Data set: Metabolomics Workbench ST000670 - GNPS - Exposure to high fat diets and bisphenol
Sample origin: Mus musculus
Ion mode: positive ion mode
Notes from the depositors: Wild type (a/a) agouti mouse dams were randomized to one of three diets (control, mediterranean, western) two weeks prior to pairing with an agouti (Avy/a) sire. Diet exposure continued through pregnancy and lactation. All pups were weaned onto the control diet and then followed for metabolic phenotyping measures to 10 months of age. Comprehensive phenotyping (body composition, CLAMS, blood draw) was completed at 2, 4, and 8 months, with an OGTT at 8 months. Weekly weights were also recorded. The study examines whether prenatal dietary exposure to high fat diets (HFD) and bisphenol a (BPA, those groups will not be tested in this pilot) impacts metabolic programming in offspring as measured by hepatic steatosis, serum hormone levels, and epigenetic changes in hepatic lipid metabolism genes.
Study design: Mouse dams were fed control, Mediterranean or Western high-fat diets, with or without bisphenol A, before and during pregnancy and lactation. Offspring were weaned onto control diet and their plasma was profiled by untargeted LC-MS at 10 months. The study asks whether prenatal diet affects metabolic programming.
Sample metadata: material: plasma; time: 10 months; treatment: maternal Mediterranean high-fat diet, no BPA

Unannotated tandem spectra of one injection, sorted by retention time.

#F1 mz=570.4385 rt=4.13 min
133.0643 92, 177.0907 822, 371.2076 186, 413.2681 54, 413.2837 18, 446.9880 15, 449.3353 110, 449.3813 15, 490.2152 28, 490.2998 20, 490.3905 225, 493.3939 60, 508.2626 25, 570.4355 999

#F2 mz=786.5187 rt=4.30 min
59.0627 114, 184.0727 56, 750.4464 62, 766.4194 999, 786.5150 885

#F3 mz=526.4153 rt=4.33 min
133.0655 127, 133.0840 29, 177.0902 999, 184.0700 29, 185.0725 14, 301.2888 25, 319.3017 78, 327.1816 291, 336.3247 185, 375.2542 14, 413.2605 15, 509.3653 13, 509.4008 39, 526.4106 993

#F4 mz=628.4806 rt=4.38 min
133.0630 13, 177.0904 158, 184.0737 56, 334.2389 15, 352.2518 22, 415.2330 21, 530.4893 14, 569.3582 164, 570.4563 27, 588.4438 118, 606.4506 999, 610.4451 20, 611.4351 97, 611.4794 18

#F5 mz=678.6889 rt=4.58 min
149.0229 38, 304.3096 47, 322.3199 104, 323.3232 99, 338.3421 266, 339.3448 999, 340.3493 780, 341.0945 61, 341.3523 312, 391.2863 68, 394.3000 102, 436.3118 129, 436.3403 88, 678.6876 739

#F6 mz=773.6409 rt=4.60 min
184.0727 35, 301.1458 23, 360.3215 16, 391.2827 38, 394.2984 99, 413.2665 995, 435.4031 35, 436.3112 999, 436.4083 45, 454.3229 66, 496.3689 43, 678.6948 19, 750.5996 194, 773.6458 622

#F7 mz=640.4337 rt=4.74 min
223.0521 27, 279.1147 24, 280.1181 28, 336.1812 33, 337.1838 28, 454.1270 45, 455.1297 55, 509.1857 22, 510.1898 149, 511.1927 270, 566.2524 62, 567.2554 252, 622.3147 49, 623.3162 999

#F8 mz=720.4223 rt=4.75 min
100.1121 66, 223.0512 102, 224.0562 74, 279.1151 64, 280.1171 72, 454.1249 179, 455.1294 196, 510.1880 316, 511.1901 690, 566.2505 63, 567.2548 242, 621.3116 108, 623.3160 715, 720.4128 999

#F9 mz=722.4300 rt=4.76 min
102.1286 195, 279.1148 6, 335.1783 10, 433.1534 12, 453.1237 12, 509.1855 45, 565.2489 31, 621.3121 639, 720.1141 8, 720.2819 12, 720.4157 31, 722.4307 999

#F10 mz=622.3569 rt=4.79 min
223.0522 146, 224.0551 74, 271.2057 67, 272.2096 87, 279.1150 121, 280.1183 101, 335.1773 102, 336.1815 134, 453.1235 136, 454.1274 232, 509.1864 327, 510.1905 999, 565.2480 109, 566.2529 739

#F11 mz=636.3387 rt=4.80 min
223.0519 227, 224.0549 111, 272.2104 54, 279.1147 109, 280.1173 96, 398.0602 50, 433.1545 57, 434.1588 74, 453.1220 170, 454.1268 276, 509.1869 186, 510.1898 626, 566.2501 189, 622.3142 999

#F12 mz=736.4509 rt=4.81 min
116.1433 83, 184.0717 14, 512.1872 18, 569.2628 34, 621.3154 30, 623.3152 21, 625.3240 134, 642.3530 33, 657.1451 11, 659.2664 999, 719.5520 16, 736.4492 109
